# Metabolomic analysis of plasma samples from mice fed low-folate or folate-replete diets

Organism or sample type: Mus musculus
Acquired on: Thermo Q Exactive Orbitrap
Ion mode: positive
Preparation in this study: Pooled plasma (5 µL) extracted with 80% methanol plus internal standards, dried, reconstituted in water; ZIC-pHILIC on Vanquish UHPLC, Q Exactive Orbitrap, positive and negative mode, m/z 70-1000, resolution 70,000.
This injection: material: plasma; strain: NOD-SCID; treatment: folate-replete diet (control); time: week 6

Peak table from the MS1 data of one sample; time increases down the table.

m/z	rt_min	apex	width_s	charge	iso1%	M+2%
501.054	8.75	4.9e5	7	-	-	-
179.041	8.75	4.4e5	7	-	-	-
342.044	8.75	3.9e5	8	-	-	-
442.059	8.75	3.0e5	8	-	-	-
139.039	8.75	2.5e5	5	-	-	-
80.948	8.75	2.5e5	13	-	-	-
450.047	8.75	2.3e5	7	-	-	-
287.044	8.75	2.1e5	8	-	-	-
276.074	8.75	2.0e5	8	-	-	-
109.028	8.75	1.9e5	6	-	-	-
234.097	8.77	9.1e5	9	-	-	-
163.060	8.77	7.2e5	7	-	-	-
144.066	8.77	6.0e5	10	-	-	-
97.028	8.77	4.6e5	7	-	-	-
822.909	8.77	3.2e5	17	-	-	-
368.135	8.77	2.9e5	8	-	-	-
130.050	8.77	2.9e5	12	-	-	-
213.094	8.79	6.1e5	38	-	-	-
781.761	8.79	3.5e5	16	-	-	-
204.087	8.79	2.5e5	9	-	-	-
495.075	8.81	1.0e6	8	-	-	-
274.090	8.81	8.2e5	6	-	-	-
829.171	8.81	7.9e5	9	-	-	-
829.277	8.81	5.7e5	6	-	-	-
323.000	8.81	5.6e5	7	-	-	-
494.079	8.81	5.0e5	7	-	-	-
750.199	8.83	9.5e5	3	-	-	-
84.044	8.83	8.9e5	9	-	-	-
750.440	8.83	7.3e5	9	-	-	-
308.114	8.83	5.8e5	7	-	-	-
875.125	8.83	5.3e5	6	-	-	-
835.602	8.83	5.3e5	16	-	-	-
304.100	8.83	5.1e5	5	-	-	-
286.139	8.83	5.1e5	8	-	-	-
929.301	8.83	5.1e5	9	-	-	-
218.150	8.83	4.8e5	7	-	-	-
393.106	8.83	4.4e5	8	-	-	-
788.062	8.83	3.8e5	8	-	-	-
602.189	8.85	9.8e5	10	-	-	-
868.623	8.85	9.5e5	6	-	-	-
826.157	8.85	9.4e5	7	-	-	-
487.182	8.85	6.9e5	7	-	-	-
235.080	8.85	6.2e5	7	-	-	-
758.214	8.85	5.6e5	25	-	-	-
236.073	8.85	5.0e5	5	-	-	-
229.118	8.85	5.0e5	12	-	-	-
579.151	8.85	4.4e5	29	-	-	-
744.488	8.87	9.1e5	9	3	68	-
743.890	8.87	7.2e5	8	-	-	-
82.052	8.87	4.9e5	20	-	-	-
112.087	8.89	8.7e5	115	-	-	-
184.073	8.91	1.0e6	22	-	-	-
83.060	8.91	9.8e5	24	-	-	-
187.070	8.91	8.9e5	8	-	-	-
829.118	8.91	7.7e5	16	-	-	-
362.084	8.91	5.3e5	13	-	-	-
104.107	8.93	8.3e5	14	-	-	-
716.239	8.93	6.7e5	15	-	-	-
385.003	8.93	3.6e5	32	-	-	-
744.631	8.95	9.7e5	14	-	-	-
132.059	8.95	9.1e5	12	-	-	-
72.055	8.95	8.9e5	10	-	-	-
132.088	8.95	8.7e5	9	-	-	-
782.621	8.95	7.0e5	10	-	-	-
259.107	8.95	6.2e5	13	-	-	-
93.045	8.95	5.6e5	20	-	-	-
125.000	8.96	8.8e5	14	-	-	-
823.066	8.96	7.4e5	8	-	-	-
117.076	8.96	6.2e5	20	-	-	-
165.081	8.96	5.9e5	18	-	-	-
156.024	8.96	5.7e5	20	-	-	-
115.050	8.96	4.2e5	13	-	-	-
296.065	8.96	3.9e5	6	-	-	-
258.096	8.98	8.9e5	14	-	-	-
87.079	8.98	8.2e5	12	-	-	-
826.212	8.98	8.0e5	17	-	-	-
750.154	8.98	7.6e5	23	-	-	-
781.761	8.98	7.6e5	13	-	-	-
781.862	8.98	7.3e5	10	-	-	-
136.048	8.98	4.9e5	8	-	-	-
747.245	9.00	4.6e5	12	-	-	-
135.096	9.00	4.5e5	9	-	-	-
389.179	9.00	4.1e5	7	-	-	-
167.092	9.00	2.9e5	14	-	-	-
219.047	9.02	6.2e5	6	-	-	-
714.517	9.02	4.8e5	10	-	-	-
781.810	9.04	1.0e6	6	-	-	-
781.910	9.04	8.3e5	6	-	-	-
676.220	9.04	7.3e5	6	-	-	-
393.106	9.04	6.1e5	15	-	-	-
374.091	9.04	5.9e5	9	-	-	-
787.662	9.04	5.0e5	18	-	-	-
743.590	9.04	4.1e5	15	-	-	-
469.079	9.06	9.7e5	20	-	-	-
781.711	9.06	9.6e5	13	-	-	-
86.060	9.06	7.2e5	15	-	-	-
826.100	9.06	6.7e5	13	-	-	-
290.075	9.06	6.1e5	12	-	-	-
327.140	9.06	5.8e5	13	-	-	-
853.495	9.06	5.7e5	8	-	-	-
571.165	9.06	3.2e5	12	-	-	-
760.215	9.06	2.9e5	9	-	-	-
708.326	9.08	9.0e5	6	-	-	-
781.661	9.08	6.9e5	12	-	-	-
217.129	9.10	1.0e6	12	-	-	-
744.679	9.10	9.1e5	20	-	-	-
822.908	9.10	6.7e5	8	-	-	-
829.328	9.10	4.1e5	15	-	-	-
383.217	9.10	3.5e5	15	-	-	-
186.106	9.10	3.5e5	8	-	-	-
235.080	9.12	7.5e5	18	-	-	-
875.289	9.12	7.5e5	7	-	-	-
212.085	9.12	6.0e5	104	-	-	-
457.171	9.12	6.0e5	12	-	-	-
406.079	9.12	5.9e5	29	-	-	-
703.573	9.12	5.4e5	28	1	65	-
494.079	9.12	4.8e5	9	-	-	-
127.039	9.12	3.1e5	10	-	-	-
383.115	9.14	1.1e6	10	-	-	-
219.027	9.14	9.2e5	12	-	-	-
323.000	9.14	6.2e5	15	-	-	-
807.571	9.14	5.1e5	37	-	-	-
212.086	9.14	4.9e5	7	-	-	-
797.216	9.14	4.6e5	6	-	-	-
682.041	9.14	4.2e5	9	-	-	-
131.107	9.14	4.0e5	35	-	-	-
809.587	9.14	3.7e5	9	-	-	-
143.019	9.14	3.4e5	17	-	-	-
215.094	9.14	3.2e5	6	-	-	-
301.074	9.16	7.2e5	14	-	-	-
783.570	9.16	7.2e5	24	-	-	-
782.722	9.16	7.1e5	8	-	-	-
221.063	9.16	5.9e5	10	-	-	-
408.079	9.16	4.8e5	14	-	-	-
236.073	9.16	4.6e5	15	-	-	-
419.080	9.16	4.5e5	12	-	-	-
85.028	9.16	4.0e5	20	-	-	-
675.137	9.16	3.8e5	12	-	-	-
192.168	9.16	2.5e5	6	-	-	-
495.075	9.18	8.1e5	15	-	-	-
708.419	9.18	4.6e5	9	-	-	-
435.057	9.18	4.3e5	13	-	-	-
247.129	9.18	3.9e5	7	-	-	-
302.134	9.18	3.8e5	9	-	-	-
368.135	9.18	3.3e5	6	-	-	-
762.589	9.18	2.9e5	10	-	-	-
734.566	9.18	2.5e5	8	-	-	-
797.264	9.20	6.3e5	6	-	-	-
145.050	9.20	5.9e5	16	-	-	-
835.602	9.20	5.8e5	31	-	-	-
249.144	9.20	5.7e5	7	-	-	-
323.094	9.20	5.0e5	9	-	-	-
212.105	9.20	4.9e5	27	-	-	-
487.090	9.20	4.4e5	9	-	-	-
970.365	9.20	3.9e5	8	-	-	-
291.118	9.20	3.9e5	7	-	-	-
968.362	9.20	3.7e5	13	-	-	-
751.245	9.20	3.7e5	12	-	-	-
482.134	9.20	3.5e5	5	-	-	-
263.069	9.20	3.3e5	7	-	-	-
333.098	9.20	3.1e5	9	-	-	-
826.158	9.21	8.3e5	16	-	-	-
789.616	9.21	5.4e5	10	-	-	-
868.679	9.21	5.3e5	7	-	-	-
130.086	9.21	3.3e5	15	-	-	-
868.624	9.23	7.6e5	9	-	-	-
716.195	9.23	7.2e5	19	-	-	-
161.092	9.23	5.1e5	10	-	-	-
286.151	9.23	3.6e5	9	-	-	-
743.790	9.25	8.3e5	12	-	-	-
743.691	9.25	6.7e5	12	-	-	-
782.673	9.25	4.6e5	15	-	-	-
829.119	9.25	4.3e5	9	-	-	-
357.107	9.27	1.1e6	7	-	-	-
744.488	9.27	9.7e5	8	-	-	-
681.812	9.27	7.7e5	8	-	-	-
744.727	9.27	6.4e5	20	-	-	-
144.066	9.27	6.1e5	18	-	-	-
178.059	9.27	6.0e5	10	-	-	-
146.093	9.27	5.5e5	9	-	-	-
714.327	9.27	4.9e5	16	-	-	-
829.435	9.27	4.6e5	19	-	-	-
515.189	9.27	4.0e5	6	-	-	-
154.100	9.27	2.5e5	6	-	-	-
132.102	9.29	9.9e5	12	-	-	-
708.374	9.29	8.1e5	8	-	-	-
191.040	9.29	7.6e5	6	-	-	-
708.277	9.29	7.1e5	25	-	-	-
315.127	9.29	4.6e5	7	-	-	-
102.074	9.29	4.0e5	12	-	-	-
225.123	9.29	3.1e5	7	-	-	-
787.862	9.31	9.9e5	3	-	-	-
147.084	9.31	8.1e5	12	-	-	-
147.068	9.31	6.4e5	12	-	-	-
874.750	9.31	5.1e5	9	-	-	-
676.219	9.31	5.0e5	10	-	-	-
968.807	9.31	5.0e5	14	-	-	-
110.027	9.31	4.5e5	12	-	-	-
744.537	9.31	4.4e5	23	-	-	-
158.154	9.31	3.1e5	95	-	-	-
